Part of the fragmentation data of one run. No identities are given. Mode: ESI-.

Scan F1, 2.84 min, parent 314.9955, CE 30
S, > 20 %: 258.9226

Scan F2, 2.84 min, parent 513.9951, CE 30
S, > 20 %: 140.9746, 193.9757, 195.9714, 436.2695, 464.3247
M, 5–20 %: 89.9677, 239.2445, 354.9947

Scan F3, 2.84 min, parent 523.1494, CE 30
S, > 20 %: 301.1453

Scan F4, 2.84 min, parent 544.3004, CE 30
S, > 20 %: 494.3636
M, 5–20 %: 248.9801, 301.9796, 492.3254, 492.3582
W, ≤ 5 %: 275.1974, 494.3174

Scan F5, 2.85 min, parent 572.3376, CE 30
S, > 20 %: 297.2781, 301.2082, 520.3834, 522.3687, 522.4014, 536.2323
M, 5–20 %: 142.9733

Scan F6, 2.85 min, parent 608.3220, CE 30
S, > 20 %: 331.2667, 556.3173, 558.4260, 558.4592
M, 5–20 %: 144.8639

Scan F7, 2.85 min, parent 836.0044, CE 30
S, > 20 %: 515.9968, 534.0012, 542.5157, 550.0101, 569.0110, 692.4896, 764.6727
M, 5–20 %: 551.9980

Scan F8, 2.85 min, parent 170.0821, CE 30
S, > 20 %: 134.0490, 134.8688

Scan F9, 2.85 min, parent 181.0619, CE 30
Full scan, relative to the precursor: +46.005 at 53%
S, > 20 %: 41.9975, 166.0134

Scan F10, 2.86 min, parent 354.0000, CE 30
S, > 20 %: 124.9425, 140.9763, 140.9836, 152.9600, 193.9767, 196.9540, 242.9960

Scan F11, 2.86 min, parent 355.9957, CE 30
S, > 20 %: 89.9689, 108.9190, 126.9387, 140.9754, 142.9766, 152.9639, 154.9654, 301.9222

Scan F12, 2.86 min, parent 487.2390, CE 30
S, > 20 %: 193.9815, 197.0918, 221.0785, 436.2783, 436.3076
M, 5–20 %: 298.0407, 383.2005

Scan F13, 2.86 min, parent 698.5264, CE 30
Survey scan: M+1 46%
S, > 20 %: 698.5259
W, ≤ 5 %: 648.3988

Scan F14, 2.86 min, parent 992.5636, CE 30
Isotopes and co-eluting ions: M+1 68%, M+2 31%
S, > 20 %: 992.5454, 992.5767
M, 5–20 %: 992.7051

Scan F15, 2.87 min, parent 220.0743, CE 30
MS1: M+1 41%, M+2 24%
S, > 20 %: 149.0614
M, 5–20 %: 65.0118

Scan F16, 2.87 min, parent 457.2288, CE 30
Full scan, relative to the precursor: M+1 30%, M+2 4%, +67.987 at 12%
S, > 20 %: 353.2213, 397.2161

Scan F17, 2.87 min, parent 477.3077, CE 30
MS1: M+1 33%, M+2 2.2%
S, > 20 %: 375.2336, 441.3074, 477.3067
M, 5–20 %: 152.9959, 181.0352, 237.0712, 441.3348
W, ≤ 5 %: 78.9602, 129.1031, 239.2335, 269.0664

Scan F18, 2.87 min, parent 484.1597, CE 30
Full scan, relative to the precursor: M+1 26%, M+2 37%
S, > 20 %: 174.0296, 220.0721, 264.0630, 271.0589
M, 5–20 %: 65.0130, 137.0378, 219.0886
W, ≤ 5 %: 193.0561

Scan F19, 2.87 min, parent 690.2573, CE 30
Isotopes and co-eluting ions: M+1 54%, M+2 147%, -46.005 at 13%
S, > 20 %: 128.8924, 604.2763, 604.3000, 640.2786
M, 5–20 %: 204.9784

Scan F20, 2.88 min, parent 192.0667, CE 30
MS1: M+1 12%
S, > 20 %: 72.0172

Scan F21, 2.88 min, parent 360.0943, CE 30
S, > 20 %: 41.9986, 144.8621, 147.0184, 157.0458, 174.0495, 270.0560

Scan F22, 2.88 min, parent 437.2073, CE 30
S, > 20 %: 78.9564, 196.0365, 197.0341, 239.2410, 240.2449, 249.0311, 276.1177, 291.1473, 320.8912, 376.2383, 437.2033
M, 5–20 %: 65.9977, 140.9768, 144.9702, 159.0915, 376.2533

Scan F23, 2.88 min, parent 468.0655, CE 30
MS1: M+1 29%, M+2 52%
S, > 20 %: 85.9673, 115.9737, 126.9569, 129.9892, 131.9725, 132.9962, 133.0133, 145.9917, 236.9918
M, 5–20 %: 110.9590, 135.0081

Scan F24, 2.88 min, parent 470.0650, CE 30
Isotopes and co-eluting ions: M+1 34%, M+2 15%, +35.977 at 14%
S, > 20 %: 87.9611, 117.9710, 128.9548, 133.9722

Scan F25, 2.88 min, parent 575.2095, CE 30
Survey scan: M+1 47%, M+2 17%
S, > 20 %: 156.0668, 464.3168, 537.2349, 539.2452
M, 5–20 %: 309.1235

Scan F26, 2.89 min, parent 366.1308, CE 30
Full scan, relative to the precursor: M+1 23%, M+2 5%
S, > 20 %: 41.9985, 112.0369, 141.0001, 194.0424

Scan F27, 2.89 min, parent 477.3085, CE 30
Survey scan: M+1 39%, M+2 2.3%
S, > 20 %: 441.3014, 477.3030
M, 5–20 %: 152.9942, 237.0624, 354.9864, 393.2359
W, ≤ 5 %: 375.2235

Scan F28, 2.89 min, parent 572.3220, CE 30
S, > 20 %: 236.1148, 301.2137, 303.2397, 520.3319, 520.3758, 522.3459, 522.3865, 522.4091, 536.2531, 536.2821
M, 5–20 %: 257.2270, 302.2224, 303.2210, 522.3271

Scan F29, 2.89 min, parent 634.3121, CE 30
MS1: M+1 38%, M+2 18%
S, > 20 %: 327.2336, 546.3409
M, 5–20 %: 283.2444, 501.3149, 548.3483
W, ≤ 5 %: 501.2794, 501.2939

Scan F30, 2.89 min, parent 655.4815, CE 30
S, > 20 %: 655.4857
W, ≤ 5 %: 92.9252

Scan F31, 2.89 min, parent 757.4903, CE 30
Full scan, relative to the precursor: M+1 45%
S, > 20 %: 614.4507, 614.4767, 616.4576
W, ≤ 5 %: 142.9715

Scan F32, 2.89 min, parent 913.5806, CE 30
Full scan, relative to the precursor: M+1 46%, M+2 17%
S, > 20 %: 913.5868, 913.6053
W, ≤ 5 %: 913.6469

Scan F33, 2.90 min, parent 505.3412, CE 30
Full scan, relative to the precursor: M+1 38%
S, > 20 %: 505.3404
M, 5–20 %: 237.0612
W, ≤ 5 %: 59.0125, 78.9571, 130.0887, 181.0413, 267.2738, 403.2663, 421.2744

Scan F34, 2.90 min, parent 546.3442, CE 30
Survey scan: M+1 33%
S, > 20 %: 218.1051, 283.2410, 327.2311, 494.3615, 510.2076
M, 5–20 %: 236.1124, 327.2635, 492.3497, 546.3412
W, ≤ 5 %: 72.9904, 146.0861, 213.9424, 229.1950, 485.1372, 496.3782, 510.2411

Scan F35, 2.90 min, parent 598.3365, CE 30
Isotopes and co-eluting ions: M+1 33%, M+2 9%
S, > 20 %: 283.2422, 327.2339, 546.3460
M, 5–20 %: 218.1038, 328.2375, 329.2431, 548.3471
W, ≤ 5 %: 236.1160, 501.2835

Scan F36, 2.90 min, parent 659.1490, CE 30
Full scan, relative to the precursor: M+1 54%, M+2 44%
S, > 20 %: 623.1760, 659.1509
M, 5–20 %: 521.1805, 547.1571, 549.1577, 577.1744, 579.1865, 621.1678
W, ≤ 5 %: 503.1674, 505.1918, 519.1617, 519.1953, 546.1508, 548.1526, 549.1926, 564.1536, 565.1628, 615.1446

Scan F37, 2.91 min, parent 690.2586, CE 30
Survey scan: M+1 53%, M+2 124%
S, > 20 %: 604.2878
M, 5–20 %: 128.8928
W, ≤ 5 %: 602.3603, 640.2521, 640.2815, 654.1352, 659.1209, 659.4908, 659.5173

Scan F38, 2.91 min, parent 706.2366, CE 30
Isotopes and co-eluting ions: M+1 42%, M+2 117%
S, > 20 %: 144.8689, 620.2570, 620.2809, 656.2410
M, 5–20 %: 581.3195, 706.2289
W, ≤ 5 %: 310.0357, 611.1713

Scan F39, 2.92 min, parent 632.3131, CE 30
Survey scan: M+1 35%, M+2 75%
S, > 20 %: 327.2333, 546.3443
W, ≤ 5 %: 283.2419, 501.2889, 596.3341

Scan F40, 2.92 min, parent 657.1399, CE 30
S, > 20 %: 546.1494, 547.1597, 577.1758, 621.1547, 657.1393
M, 5–20 %: 562.1506

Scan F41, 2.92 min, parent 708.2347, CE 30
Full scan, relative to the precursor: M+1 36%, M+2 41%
S, > 20 %: 146.8650, 620.2695, 622.2564, 656.2351, 658.2335, 671.5195
M, 5–20 %: 310.0370, 597.3133, 656.2491, 656.2591, 658.2537, 658.2776, 671.4937
W, ≤ 5 %: 144.8700

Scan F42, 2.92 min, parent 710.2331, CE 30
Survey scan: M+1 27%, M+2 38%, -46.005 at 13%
S, > 20 %: 148.8632, 622.2665, 658.2115, 658.2487, 660.3983
M, 5–20 %: 146.8632, 312.0317, 423.2922, 435.3346, 660.2365, 660.4394

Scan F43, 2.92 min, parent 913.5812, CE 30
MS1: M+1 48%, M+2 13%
S, > 20 %: 913.5835
W, ≤ 5 %: 910.6760

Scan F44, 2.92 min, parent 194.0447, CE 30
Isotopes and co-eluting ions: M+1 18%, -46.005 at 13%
S, > 20 %: 66.0358, 70.9492

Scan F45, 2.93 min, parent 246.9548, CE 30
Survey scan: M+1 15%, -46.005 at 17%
S, > 20 %: 87.9703, 138.9198, 182.9382

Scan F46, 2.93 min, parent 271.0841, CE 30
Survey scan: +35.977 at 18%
S, > 20 %: 118.9776

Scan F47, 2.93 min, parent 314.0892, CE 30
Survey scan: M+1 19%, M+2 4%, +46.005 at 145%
S, > 20 %: 41.9983, 79.0300, 149.0520, 155.0242, 182.0376, 198.0275, 201.0683

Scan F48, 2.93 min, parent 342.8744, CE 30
S, > 20 %: 128.8990, 130.8899, 201.0206

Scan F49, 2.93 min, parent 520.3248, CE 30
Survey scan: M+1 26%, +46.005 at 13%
S, > 20 %: 195.9761, 248.9785, 301.2144, 462.3013
M, 5–20 %: 468.3152, 468.3425

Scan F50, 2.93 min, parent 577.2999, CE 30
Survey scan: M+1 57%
S, > 20 %: 577.3052
M, 5–20 %: 113.0240, 249.0583, 327.2257, 539.2483, 541.2273
W, ≤ 5 %: 193.0317, 267.0904, 283.2412, 327.2457, 539.2255, 541.2657, 559.2847

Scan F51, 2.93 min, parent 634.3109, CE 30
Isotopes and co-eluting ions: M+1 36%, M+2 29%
S, > 20 %: 327.2313, 546.3453
M, 5–20 %: 501.2849, 548.3495
W, ≤ 5 %: 283.2415, 329.2443, 634.3021

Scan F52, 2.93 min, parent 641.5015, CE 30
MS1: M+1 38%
S, > 20 %: 546.3476, 605.2895, 641.5020
M, 5–20 %: 490.4976
W, ≤ 5 %: 142.9715, 327.2299, 365.3272

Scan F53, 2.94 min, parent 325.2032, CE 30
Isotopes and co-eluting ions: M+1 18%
S, > 20 %: 129.0590

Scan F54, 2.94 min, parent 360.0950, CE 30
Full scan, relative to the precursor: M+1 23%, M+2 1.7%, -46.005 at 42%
S, > 20 %: 84.0172, 141.0426, 148.0496, 157.0419, 174.0314, 184.0512, 200.0396, 201.0784, 203.0852, 227.0585, 229.0633, 246.0842, 289.0965
M, 5–20 %: 41.9968, 59.0136, 129.0465, 172.0493, 185.0359

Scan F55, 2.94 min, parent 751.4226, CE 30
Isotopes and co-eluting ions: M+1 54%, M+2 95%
S, > 20 %: 715.4458, 751.4259

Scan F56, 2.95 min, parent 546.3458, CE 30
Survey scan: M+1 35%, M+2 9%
S, > 20 %: 218.1018, 283.2434, 327.2339, 494.3658, 546.3409
M, 5–20 %: 236.1144, 494.3336
W, ≤ 5 %: 73.0283, 146.0831, 496.3595, 510.2099

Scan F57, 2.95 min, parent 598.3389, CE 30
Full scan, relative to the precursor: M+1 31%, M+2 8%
S, > 20 %: 327.2331, 546.3456, 548.3518
M, 5–20 %: 218.1033, 283.2428, 329.2414
W, ≤ 5 %: 236.1138, 328.2371, 501.2861

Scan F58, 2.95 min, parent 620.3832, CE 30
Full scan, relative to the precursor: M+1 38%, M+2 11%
S, > 20 %: 327.2336, 546.3447
M, 5–20 %: 218.1072, 283.2432
W, ≤ 5 %: 59.0127

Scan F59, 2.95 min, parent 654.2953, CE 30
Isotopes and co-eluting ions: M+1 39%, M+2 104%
S, > 20 %: 92.9276, 546.3585, 604.3029, 604.4285, 616.1711, 618.1747, 618.2039, 618.2449
M, 5–20 %: 130.8862, 130.8933, 604.2805

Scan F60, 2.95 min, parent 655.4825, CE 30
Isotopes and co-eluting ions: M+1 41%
S, > 20 %: 655.4832
W, ≤ 5 %: 92.9288, 130.8851, 140.0144, 605.3106, 619.1611, 619.1843

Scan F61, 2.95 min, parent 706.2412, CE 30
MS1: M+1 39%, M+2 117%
S, > 20 %: 144.8683, 620.2686, 655.4955, 656.2459
M, 5–20 %: 214.0442, 310.0408, 620.2518
W, ≤ 5 %: 656.2080

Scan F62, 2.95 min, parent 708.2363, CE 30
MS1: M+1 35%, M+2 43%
S, > 20 %: 146.8680, 620.2452, 620.2727, 622.2596, 658.2415
M, 5–20 %: 310.0321, 656.2350, 656.2529, 672.5297

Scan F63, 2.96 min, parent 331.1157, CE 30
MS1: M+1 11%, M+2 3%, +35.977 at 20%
S, > 20 %: 258.9238
M, 5–20 %: 149.0370, 154.0459, 154.0578, 198.0367
W, ≤ 5 %: 109.0199, 110.0255, 139.0240, 149.0487, 156.0668, 232.9260, 240.9162

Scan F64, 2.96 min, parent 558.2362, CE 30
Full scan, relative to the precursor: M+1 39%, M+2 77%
S, > 20 %: 283.2657, 508.3405, 522.2574
M, 5–20 %: 520.2458
W, ≤ 5 %: 197.9550

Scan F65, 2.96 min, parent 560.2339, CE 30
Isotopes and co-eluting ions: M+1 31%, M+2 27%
S, > 20 %: 508.3394, 522.2608, 524.2596
M, 5–20 %: 283.2646, 510.3402
W, ≤ 5 %: 138.9250, 199.9515, 474.3319, 522.2960, 522.3365

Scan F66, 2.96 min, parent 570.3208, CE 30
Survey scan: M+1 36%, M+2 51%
S, > 20 %: 301.2159, 520.3285
M, 5–20 %: 257.2274
W, ≤ 5 %: 218.1004

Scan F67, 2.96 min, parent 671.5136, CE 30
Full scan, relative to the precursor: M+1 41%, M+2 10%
S, > 20 %: 671.5132
W, ≤ 5 %: 669.3833

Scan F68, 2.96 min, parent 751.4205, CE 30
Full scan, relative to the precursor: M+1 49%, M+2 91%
S, > 20 %: 715.4456, 751.4262

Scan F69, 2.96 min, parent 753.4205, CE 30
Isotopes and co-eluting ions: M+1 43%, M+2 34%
S, > 20 %: 715.4489, 717.4419, 753.4269

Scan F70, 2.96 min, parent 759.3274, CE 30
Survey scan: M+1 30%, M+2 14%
S, > 20 %: 759.3307
M, 5–20 %: 717.4445
W, ≤ 5 %: 715.4482, 721.4336

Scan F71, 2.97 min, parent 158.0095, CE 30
S, > 20 %: 61.9904
M, 5–20 %: 59.0200, 125.9306

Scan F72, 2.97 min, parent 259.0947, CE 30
S, > 20 %: 41.9986, 198.9665, 214.9133, 240.9210

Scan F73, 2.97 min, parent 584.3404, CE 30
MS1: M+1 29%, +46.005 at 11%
S, > 20 %: 315.2277, 524.2851, 534.3368, 534.3618, 548.2620, 548.2838
M, 5–20 %: 283.2659, 285.2695, 307.2640, 307.2756, 524.2449, 532.3310

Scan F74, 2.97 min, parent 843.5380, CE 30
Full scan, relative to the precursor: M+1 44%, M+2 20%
S, > 20 %: 843.5402
M, 5–20 %: 546.3467
W, ≤ 5 %: 327.2205, 548.3502

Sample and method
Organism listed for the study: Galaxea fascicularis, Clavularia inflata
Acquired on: ABI Sciex 6600 TripleTOF
Study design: Two symbiotic corals, the stony coral Galaxea fascicularis and the soft coral Clavularia inflata, were exposed to acute heat stress (33 °C for 72 h) or kept at 27 °C. Whole holobiont metabolomes were compared to identify lineage-specific thermal responses.
Sample: method: HILIC, negative mode; time: 72 h; material: whole coral holobiont; treatment: control (27 °C)
Dataset: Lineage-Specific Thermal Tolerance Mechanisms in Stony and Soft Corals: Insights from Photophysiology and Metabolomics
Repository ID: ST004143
